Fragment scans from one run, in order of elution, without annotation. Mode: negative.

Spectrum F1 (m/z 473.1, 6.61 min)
126.9 [64], 295.8 [100]

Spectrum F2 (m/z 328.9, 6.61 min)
172.8 [100]

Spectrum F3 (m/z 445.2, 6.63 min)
126.9 [100]

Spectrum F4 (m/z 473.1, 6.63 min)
126.9 [100], 273.0 [68]

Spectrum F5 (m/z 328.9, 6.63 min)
172.8 [100]

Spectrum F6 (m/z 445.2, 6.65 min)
427.1 [100]

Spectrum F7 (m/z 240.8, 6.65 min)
113.0 [67], 240.8 [100]

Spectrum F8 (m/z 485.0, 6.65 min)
126.9 [19], 183.0 [100], 184.0 [13], 185.0 [8], 261.9 [8], 262.9 [9], 263.9 [14], 264.9 [17], 403.1 [12]

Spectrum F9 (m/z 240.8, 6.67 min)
240.8 [100]

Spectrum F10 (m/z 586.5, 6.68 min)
126.9 [100]

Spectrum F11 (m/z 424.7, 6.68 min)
126.9 [100]

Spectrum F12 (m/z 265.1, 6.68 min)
265.1 [100]

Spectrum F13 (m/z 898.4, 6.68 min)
126.9 [75], 814.4 [42], 816.4 [40], 816.4 [100], 818.4 [58], 818.4 [51], 820.4 [55]

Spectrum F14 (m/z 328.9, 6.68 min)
172.8 [100]

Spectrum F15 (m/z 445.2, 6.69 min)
427.1 [100]

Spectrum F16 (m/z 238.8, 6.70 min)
203.1 [30], 238.8 [100]

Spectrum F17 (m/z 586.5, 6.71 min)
126.9 [100]

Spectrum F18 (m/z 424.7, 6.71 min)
126.9 [100]

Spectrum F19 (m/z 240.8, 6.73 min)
240.8 [100]

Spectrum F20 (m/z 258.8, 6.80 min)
118.9 [100], 120.9 [59], 168.1 [53]

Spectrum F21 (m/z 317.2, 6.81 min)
155.1 [10], 200.1 [12], 203.1 [56], 204.1 [17], 269.2 [61], 317.2 [100]

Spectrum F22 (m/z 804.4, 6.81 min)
126.9 [94], 238.8 [44], 240.8 [42], 252.8 [40], 303.9 [48], 358.8 [54], 374.8 [49], 388.8 [100], 402.8 [42], 404.8 [60], 404.8 [62], 405.9 [57], 406.8 [80], 446.8 [58], 466.7 [43], 468.7 [46], 468.7 [86], 480.8 [78], 482.8 [88], 484.8 [44], 548.7 [66], 550.7 [84], 552.7 [98], 564.7 [86], 628.6 [49], 642.6 [62], 644.6 [58], 644.6 [87], 708.5 [58], 722.5 [45], 724.5 [42]

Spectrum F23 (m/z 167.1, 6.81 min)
166.9 [100]

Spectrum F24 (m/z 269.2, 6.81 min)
269.2 [100]

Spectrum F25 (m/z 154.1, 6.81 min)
113.5 [100]

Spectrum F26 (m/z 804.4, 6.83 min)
126.9 [88], 402.8 [62], 404.8 [49], 467.7 [77], 482.8 [100], 550.7 [60], 562.7 [36], 564.7 [45], 566.7 [57], 612.6 [35], 630.6 [40], 701.9 [34], 734.6 [34]

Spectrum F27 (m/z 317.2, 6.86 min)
171.1 [73], 185.1 [10], 203.1 [36], 204.1 [10], 251.2 [9], 269.2 [91], 270.2 [9], 317.2 [100]

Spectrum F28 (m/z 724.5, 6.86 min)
126.9 [82], 276.8 [19], 320.8 [36], 322.8 [25], 322.8 [23], 370.8 [39], 372.8 [100], 374.8 [68], 398.7 [21], 400.8 [34], 402.7 [36], 402.8 [21], 404.8 [24]

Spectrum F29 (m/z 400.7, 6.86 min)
317.2 [100]

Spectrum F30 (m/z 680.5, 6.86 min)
126.9 [100], 174.0 [24], 214.8 [46], 318.8 [70], 320.8 [56], 322.8 [37], 328.8 [24], 372.8 [43], 400.7 [79], 402.7 [35], 562.6 [24]

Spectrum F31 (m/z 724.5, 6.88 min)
126.9 [100], 240.8 [17], 292.8 [13], 318.8 [26], 320.8 [41], 321.8 [12], 322.8 [26], 324.8 [17], 370.8 [13], 372.7 [15], 372.8 [73], 374.8 [74], 376.7 [20], 400.8 [25], 402.7 [35], 404.8 [15], 466.7 [15], 504.7 [12], 560.6 [12], 562.6 [19], 564.6 [18], 566.6 [16], 724.4 [16]

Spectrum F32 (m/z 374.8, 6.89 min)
126.9 [77], 218.9 [100]

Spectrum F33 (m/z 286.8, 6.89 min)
118.9 [100], 258.8 [88]

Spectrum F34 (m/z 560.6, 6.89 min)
126.9 [55], 185.2 [16], 211.9 [24], 239.9 [100], 240.9 [19], 241.9 [33], 242.9 [24], 242.9 [18], 243.9 [10], 262.8 [10], 292.8 [11], 318.8 [71], 319.8 [16], 320.8 [38], 370.8 [12]

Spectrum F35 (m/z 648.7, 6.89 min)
126.9 [39], 404.7 [34], 484.9 [39], 486.9 [54], 566.8 [32], 566.8 [100], 568.8 [78]

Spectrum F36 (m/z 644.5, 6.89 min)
126.9 [100], 182.8 [66], 322.8 [58], 482.7 [49], 486.9 [45], 566.8 [75]

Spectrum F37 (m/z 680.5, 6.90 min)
126.9 [100], 238.8 [22], 241.9 [35], 279.0 [27], 318.8 [37], 320.8 [89], 321.8 [41], 372.8 [34], 374.8 [88], 402.8 [23], 466.7 [28]

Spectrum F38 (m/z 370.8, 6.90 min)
148.9 [100]

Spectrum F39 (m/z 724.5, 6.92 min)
126.9 [56], 318.8 [29], 320.8 [78], 322.8 [14], 322.8 [23], 322.8 [24], 324.8 [19], 370.8 [48], 372.8 [78], 374.8 [49], 376.7 [28], 398.7 [33], 400.7 [100], 401.7 [18], 402.7 [32], 460.8 [19], 482.7 [17], 562.6 [36], 564.6 [18]

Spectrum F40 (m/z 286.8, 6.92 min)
120.9 [61], 258.8 [80], 260.2 [100]

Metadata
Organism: Asparagopsis taxiformis
Instrument: Bruker timsTOF
Preparation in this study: Freeze-dried biomass extracted with DCM:MeOH 2:1, fractionated by VLC (B', D', F', H', I'); Kinetex C18 reversed phase, water/acetonitrile with formic acid gradient, timsTOF Pro 2, negative ESI, DDA.
Run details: time: Fall; sampling year: 2021; material: gametophyte thalli; fractiontype: D'; temp: 27
Data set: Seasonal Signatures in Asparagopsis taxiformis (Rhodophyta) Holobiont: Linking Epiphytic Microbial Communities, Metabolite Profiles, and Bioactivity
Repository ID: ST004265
